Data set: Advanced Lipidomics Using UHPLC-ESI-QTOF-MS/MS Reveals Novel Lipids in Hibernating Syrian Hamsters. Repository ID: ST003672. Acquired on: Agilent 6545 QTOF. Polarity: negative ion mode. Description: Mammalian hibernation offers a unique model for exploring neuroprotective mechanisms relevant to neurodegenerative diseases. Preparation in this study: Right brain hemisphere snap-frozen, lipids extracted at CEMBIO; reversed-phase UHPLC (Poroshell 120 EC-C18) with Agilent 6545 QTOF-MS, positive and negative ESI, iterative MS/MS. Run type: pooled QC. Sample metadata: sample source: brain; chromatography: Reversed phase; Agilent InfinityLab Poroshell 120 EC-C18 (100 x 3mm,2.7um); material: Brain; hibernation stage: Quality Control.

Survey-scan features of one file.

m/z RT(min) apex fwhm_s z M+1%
555.259 5.28 9.9e2 17 - -
791.486 5.28 9.3e2 5 1 59
900.478 5.29 8.9e2 8 1 65
142.019 5.30 1.0e3 23 - -
497.383 5.30 8.6e2 5 - -
518.298 5.30 8.5e2 17 - -
780.517 5.31 1.4e3 8 - -
188.960 5.33 9.0e2 13 - -
764.522 5.33 2.4e3 4 1 34
905.518 5.33 2.1e3 4 1 63
867.517 5.33 1.1e3 4 1 56
841.502 5.34 1.4e3 3 1 56
938.484 5.35 4.0e3 4 2 96
1006.009 5.35 1.4e3 166 - -
949.476 5.35 1.3e3 5 2 128
1020.485 5.35 9.8e2 4 2 85
794.508 5.39 8.0e2 6 1 55
571.415 5.40 2.0e3 5 1 42
1040.481 5.40 1.7e3 10 2 105
1062.465 5.40 1.3e3 9 2 88
634.410 5.40 1.2e3 5 1 47
468.282 5.41 5.6e3 30 - -
470.277 5.41 5.1e3 129 - -
425.363 5.41 3.5e3 48 - -
767.486 5.41 2.4e3 4 1 58
1542.852 5.41 2.1e3 4 1 91
800.935 5.41 1.2e3 4 2 56
1000.484 5.42 1.9e3 10 - -
474.431 5.42 9.4e2 4 - -
657.430 5.42 9.2e2 4 - -
534.453 5.42 8.3e2 3 - -
597.430 5.45 2.6e3 4 1 44
854.498 5.45 9.2e2 8 - -
660.426 5.46 1.4e3 4 1 38
397.367 5.46 8.5e2 32 - -
633.406 5.47 7.8e2 5 - -
817.501 5.48 1.8e3 4 1 62
187.097 5.48 1.5e3 89 - -
881.517 5.48 1.5e3 5 1 55
426.366 5.48 1.4e3 37 - -
